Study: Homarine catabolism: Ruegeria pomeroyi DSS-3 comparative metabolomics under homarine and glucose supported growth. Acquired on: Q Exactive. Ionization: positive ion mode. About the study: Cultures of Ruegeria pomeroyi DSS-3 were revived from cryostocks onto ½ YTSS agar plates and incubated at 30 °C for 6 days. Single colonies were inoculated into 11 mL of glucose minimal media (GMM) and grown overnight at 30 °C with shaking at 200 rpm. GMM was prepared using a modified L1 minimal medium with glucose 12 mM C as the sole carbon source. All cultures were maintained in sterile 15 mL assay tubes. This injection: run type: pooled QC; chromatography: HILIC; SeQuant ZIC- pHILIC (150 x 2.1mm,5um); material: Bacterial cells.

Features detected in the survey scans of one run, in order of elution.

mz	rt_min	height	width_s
244.118	9.99	6.0e4	10
89.035	9.99	4.9e4	17
325.035	9.99	4.6e4	7
163.074	9.99	4.4e4	10
112.076	9.99	2.3e4	27
158.081	9.99	2.2e4	16
114.055	9.99	2.1e4	19
85.029	9.99	2.1e4	5
332.145	9.99	1.9e4	8
198.113	9.99	1.7e4	11
206.040	10.00	8.9e4	6
117.114	10.00	8.8e4	8
153.090	10.00	7.7e4	7
185.092	10.00	3.9e4	10
95.019	10.00	3.3e4	100
155.087	10.00	2.7e4	6
256.166	10.00	2.5e4	16
263.999	10.00	2.4e4	4
205.118	10.00	2.0e4	10
159.113	10.00	1.7e4	44
400.244	10.00	1.7e4	14
203.053	10.02	1.3e5	8
93.022	10.02	8.8e4	75
347.017	10.02	2.9e4	6
98.919	10.02	2.3e4	6
148.034	10.02	2.0e4	14
316.285	10.02	1.8e4	40
80.948	10.03	2.2e5	6
82.946	10.03	7.2e4	13
292.035	10.03	7.1e4	16
240.053	10.03	6.0e4	7
204.087	10.03	4.0e4	11
144.078	10.03	3.3e4	10
138.907	10.03	3.2e4	5
124.100	10.03	2.6e4	22
140.904	10.03	2.5e4	6
351.991	10.03	2.3e4	7
198.862	10.03	2.3e4	5
135.047	10.03	2.0e4	10
111.081	10.03	1.9e4	20
60.058	10.05	1.2e5	18
140.959	10.05	4.3e4	20
349.994	10.05	3.3e4	7
294.032	10.05	2.7e4	15
346.055	10.05	2.3e4	11
469.938	10.05	2.1e4	23
121.975	10.05	1.7e4	8
176.092	10.06	3.2e4	56
159.076	10.06	2.9e4	15
301.089	10.06	2.3e4	8
105.068	10.06	2.1e4	51
168.077	10.06	1.9e4	18
276.895	10.06	1.8e4	7
191.111	10.08	3.3e4	70
329.280	10.08	2.2e4	28
401.887	10.08	1.8e4	55
160.133	10.11	9.5e4	14
128.057	10.11	3.9e4	11
105.074	10.13	2.1e5	14
103.132	10.13	4.9e4	27
263.124	10.13	4.8e4	11
238.107	10.13	4.0e4	10
209.043	10.13	2.8e4	27
339.264	10.13	2.3e4	40
154.086	10.14	1.9e4	51
284.197	10.14	1.7e4	57
132.102	10.16	2.5e4	79
266.100	10.16	2.5e4	28
146.118	10.16	1.9e4	12
203.015	10.19	4.5e4	12
87.064	10.19	1.7e4	62
270.118	10.19	1.6e4	9
275.074	10.21	3.8e4	10
322.107	10.21	1.6e4	11
95.061	10.22	1.0e5	129
112.062	10.22	4.7e4	17
96.056	10.22	2.8e4	14
185.128	10.24	1.8e4	71
134.081	10.26	3.9e4	23
192.087	10.26	3.2e4	11
139.050	10.27	2.5e4	45
106.087	10.30	1.6e5	134
261.121	10.30	8.2e4	61
277.140	10.30	4.7e4	13
122.081	10.32	4.5e4	37
89.072	10.32	3.1e4	69
124.041	10.32	1.6e4	27
189.985	10.37	3.3e4	15
215.038	10.37	2.8e4	12
147.074	10.37	2.0e4	12
107.071	10.37	1.9e4	58
171.073	10.39	6.1e4	11
236.073	10.39	4.2e4	65
129.041	10.39	3.3e4	13
230.248	10.39	2.5e4	64
151.097	10.39	2.0e4	57
152.029	10.40	2.1e5	12
74.061	10.40	1.6e5	20
102.055	10.40	1.1e5	14
164.029	10.40	7.9e4	14
198.043	10.40	2.6e4	11
810.132	10.40	2.6e4	14
193.056	10.40	1.7e4	13
205.068	10.42	4.2e4	12
117.066	10.43	2.6e4	73
385.099	10.43	2.0e4	16
277.097	10.43	1.8e4	54
130.061	10.45	1.7e4	65
98.097	10.45	1.7e4	18
182.048	10.47	3.0e4	44
126.066	10.47	2.6e4	54
360.324	10.47	1.7e4	53
213.085	10.48	8.8e4	10
174.076	10.48	6.1e4	11
173.092	10.48	2.9e4	16
252.046	10.48	1.7e4	53
233.063	10.50	6.2e4	20
242.223	10.50	4.1e4	43
235.081	10.50	3.7e4	61
128.071	10.50	2.7e4	19
382.877	10.50	1.8e4	33
218.936	10.51	5.0e4	57
333.086	10.53	2.1e4	14
189.087	10.55	2.8e4	11
294.877	10.55	2.3e4	33
316.188	10.56	6.9e4	58
128.954	10.58	1.8e5	56
276.070	10.58	8.3e4	11
254.088	10.58	4.4e4	11
130.086	10.60	6.3e4	14
144.927	10.62	4.6e4	56
227.053	10.62	1.7e4	9
356.880	10.63	5.5e4	56
201.196	10.63	3.6e4	47
294.972	10.63	2.1e4	26
146.081	10.65	2.0e4	20
148.035	10.65	1.6e4	24
278.903	10.66	9.3e4	55
62.982	10.66	7.0e4	60
400.887	10.68	7.3e4	65
88.051	10.68	2.9e4	70
478.865	10.68	2.5e4	62
399.891	10.68	2.2e4	36
122.027	10.68	1.9e4	53
139.050	10.70	2.3e4	29
137.984	10.70	2.3e4	45
474.894	10.71	3.5e4	59
322.910	10.71	1.7e4	34
378.862	10.71	1.7e4	30
261.058	10.73	3.2e4	12
300.885	10.73	2.3e4	35
416.847	10.73	2.3e4	42
263.074	10.74	5.1e4	22
396.916	10.74	3.6e4	35
259.129	10.74	1.9e4	9
338.870	10.74	1.8e4	52
352.909	10.76	1.9e4	57
300.977	10.76	1.9e4	34
552.871	10.76	1.7e4	59
60.058	10.78	1.3e5	29
193.095	10.78	2.7e4	62
140.037	10.84	3.4e4	58
174.087	10.84	2.1e4	13
312.117	10.86	1.5e5	12
334.098	10.86	2.6e4	12
232.019	10.88	9.7e4	11
210.037	10.88	5.4e4	11
155.154	10.88	4.0e4	29
78.956	10.88	2.4e4	58
141.051	10.89	3.0e4	60
254.001	10.91	3.5e4	10
188.055	10.91	3.5e4	12
250.178	10.92	2.8e4	61
160.061	10.92	2.4e4	11
247.993	10.92	2.1e4	11
244.079	10.94	6.6e4	18
210.998	10.96	3.3e4	8
105.043	10.97	6.8e4	59
84.058	10.97	2.6e4	15
146.092	10.97	1.9e4	17
367.094	10.99	3.1e4	42
128.107	10.99	1.7e4	78
137.082	11.00	1.9e4	25
137.038	11.02	6.6e4	11
141.074	11.02	4.5e4	10
91.051	11.02	4.2e4	63
119.072	11.02	3.4e4	14
134.019	11.02	3.4e4	4
112.087	11.02	3.2e4	67
114.067	11.02	3.0e4	70
173.129	11.02	2.2e4	11
127.073	11.04	5.2e4	86
103.087	11.04	4.0e4	90
180.121	11.04	3.8e4	19
138.969	11.04	3.4e4	7
103.956	11.04	2.5e4	4
131.082	11.05	6.4e4	13
168.121	11.05	2.8e4	11
97.992	11.07	1.4e5	71
152.101	11.07	5.0e4	17
213.022	11.07	4.5e4	17
134.100	11.08	1.2e5	11
171.051	11.08	5.4e4	10
377.056	11.08	4.8e4	29
102.034	11.08	4.2e4	6
402.128	11.08	3.7e4	7
96.045	11.08	3.7e4	17
546.956	11.08	3.3e4	7
94.066	11.10	9.5e4	53
521.107	11.10	6.1e4	9
146.614	11.10	6.1e4	12
170.055	11.10	5.1e4	13
147.541	11.10	4.6e4	7
60.067	11.10	4.4e4	13
85.041	11.10	2.6e4	9
337.109	11.11	2.0e5	9
293.145	11.11	2.0e5	9
359.091	11.11	1.4e5	9
95.024	11.11	1.4e5	137
112.040	11.11	7.7e4	9
136.062	11.11	6.7e4	28
343.295	11.11	6.4e4	14
247.036	11.11	4.4e4	16
138.066	11.11	4.1e4	15
85.077	11.11	4.0e4	23
141.051	11.11	3.2e4	20
131.047	11.13	1.7e5	13
205.130	11.13	1.2e5	10
133.061	11.13	7.9e4	16
107.061	11.13	7.8e4	10
73.077	11.13	6.5e4	12
193.058	11.13	6.5e4	10
331.092	11.13	5.3e4	10
161.129	11.13	5.2e4	12
112.087	11.13	5.1e4	12
252.144	11.13	5.1e4	34
505.161	11.13	4.7e4	6
95.013	11.13	4.6e4	10
82.066	11.13	4.3e4	11
91.051	11.13	4.2e4	6
358.164	11.13	4.1e4	10
82.053	11.13	4.0e4	17
396.395	11.13	3.4e4	40
207.014	11.14	1.3e5	14
355.074	11.14	1.1e5	28
241.155	11.14	6.6e4	9
85.029	11.14	6.5e4	13
543.089	11.14	4.9e4	12
337.098	11.14	4.9e4	12
187.030	11.14	4.6e4	11
315.116	11.14	4.5e4	9
123.945	11.14	4.3e4	10
113.071	11.14	4.1e4	100
136.076	11.14	4.0e4	16
119.072	11.14	3.7e4	20
113.046	11.14	3.4e4	95
267.076	11.14	3.2e4	17
76.076	11.14	2.8e4	82
60.058	11.16	2.2e5	23
164.101	11.16	6.5e4	32
226.050	11.16	6.2e4	12
152.101	11.16	5.3e4	19
147.541	11.16	5.1e4	6
367.094	11.16	4.8e4	11
122.072	11.16	4.7e4	16
136.971	11.16	4.0e4	12
477.161	11.16	3.4e4	7
453.015	11.17	1.6e5	17
80.050	11.17	1.5e5	26
352.058	11.17	7.0e4	17
176.139	11.17	5.1e4	88
115.123	11.17	4.6e4	15
370.052	11.17	3.8e4	11
98.061	11.19	3.9e4	7
141.047	11.21	7.8e4	17
91.055	11.21	4.5e4	17
125.038	11.21	4.0e4	16
140.082	11.21	4.0e4	21
279.159	11.21	2.7e4	87
114.066	11.21	2.5e4	12
127.087	11.21	2.4e4	13
397.019	11.22	8.8e4	10
474.997	11.22	3.9e4	21
215.088	11.22	2.8e4	17
278.903	11.24	4.4e4	14
391.011	11.24	3.6e4	8
165.068	11.24	3.4e4	17
509.010	11.24	3.2e4	14
137.082	11.24	2.4e4	13
530.992	11.24	2.1e4	9
100.087	11.24	1.9e4	7
332.562	11.25	4.3e4	11
295.096	11.25	3.2e4	12
218.936	11.25	3.1e4	7
155.043	11.25	3.0e4	7
92.071	11.25	2.8e4	7
294.206	11.25	2.5e4	13
356.880	11.25	2.4e4	10
226.159	11.25	2.3e4	10
173.092	11.27	1.2e5	10
686.098	11.27	9.8e4	17
132.055	11.27	6.5e4	5
244.079	11.27	4.1e4	8
400.888	11.27	3.6e4	8
426.047	11.27	3.4e4	5
102.034	11.27	2.7e4	10
349.074	11.27	2.5e4	8
454.018	11.27	2.4e4	7
193.095	11.27	2.2e4	7
206.103	11.27	1.7e4	5
140.037	11.28	4.2e4	12
724.083	11.28	3.5e4	8
80.948	11.28	2.8e4	6
243.048	11.28	2.2e4	4
203.053	11.30	1.7e5	9
162.076	11.30	1.1e5	9
244.093	11.30	5.0e4	10
708.080	11.30	3.2e4	9
256.263	11.30	3.0e4	11
122.081	11.30	2.8e4	7
93.045	11.30	2.3e4	12
245.096	11.30	2.3e4	10
290.134	11.30	1.6e4	7
217.082	11.31	6.5e4	10
261.121	11.31	6.3e4	15
111.092	11.31	2.9e4	13
195.122	11.31	2.3e4	9
139.092	11.31	2.3e4	7
78.956	11.31	1.9e4	7
316.188	11.33	4.6e4	16
239.064	11.33	2.9e4	7
236.073	11.33	2.8e4	8
111.081	11.33	1.7e4	7
214.006	11.35	5.5e4	8
280.092	11.35	4.0e4	9
492.324	11.35	2.7e4	11
228.027	11.35	2.7e4	5
132.102	11.35	2.7e4	11
112.062	11.35	2.5e4	9
234.185	11.35	2.2e4	7
191.111	11.35	2.0e4	7
111.067	11.35	1.9e4	7
190.071	11.36	1.9e5	13
88.051	11.36	2.8e4	17
226.180	11.36	2.7e4	9
115.050	11.36	1.8e4	7
139.123	11.38	6.0e4	20
243.095	11.38	4.1e4	7
281.030	11.38	1.9e4	10
123.055	11.39	1.2e5	39
250.051	11.39	9.1e4	16
227.041	11.39	3.9e4	6
163.075	11.39	3.6e4	16
63.064	11.39	3.6e4	18
113.108	11.39	3.3e4	19
221.113	11.41	1.6e5	14
132.077	11.41	3.5e4	15
155.154	11.41	2.7e4	11
118.123	11.42	4.6e4	20
242.079	11.42	4.6e4	6
89.071	11.42	4.2e4	12
233.051	11.42	4.0e4	6
85.051	11.42	3.6e4	17
270.002	11.42	3.5e4	7
207.998	11.44	1.1e5	29
383.041	11.44	8.0e4	26
147.092	11.44	6.8e4	16
97.040	11.44	4.8e4	81
145.097	11.44	4.0e4	11
166.065	11.45	5.1e4	20
100.076	11.47	1.5e5	401
150.067	11.47	8.6e4	4
75.100	11.47	6.2e4	17
79.042	11.47	3.4e4	7
100.113	11.50	1.1e5	225
386.192	11.50	4.7e4	8
232.119	11.50	4.2e4	33
175.071	11.51	1.5e5	14
234.117	11.51	9.6e4	12
352.909	11.53	6.9e4	8
123.100	11.55	1.5e5	309
248.020	11.55	1.2e5	23
464.136	11.55	5.6e4	14
325.997	11.56	1.4e5	18
141.000	11.56	7.8e4	81
91.051	11.56	5.1e4	26
148.027	11.58	1.8e5	15
172.060	11.58	1.7e5	13
95.061	11.58	1.4e5	11
107.061	11.58	1.3e5	14
161.107	11.58	9.3e4	14
123.946	11.58	5.1e4	9
252.083	11.59	9.3e4	16
270.148	11.59	6.3e4	21
304.015	11.61	1.7e5	14
199.044	11.61	1.2e5	12
333.060	11.61	1.2e5	25
227.034	11.61	9.4e4	18
152.047	11.61	6.0e4	718
131.047	11.63	2.1e5	13
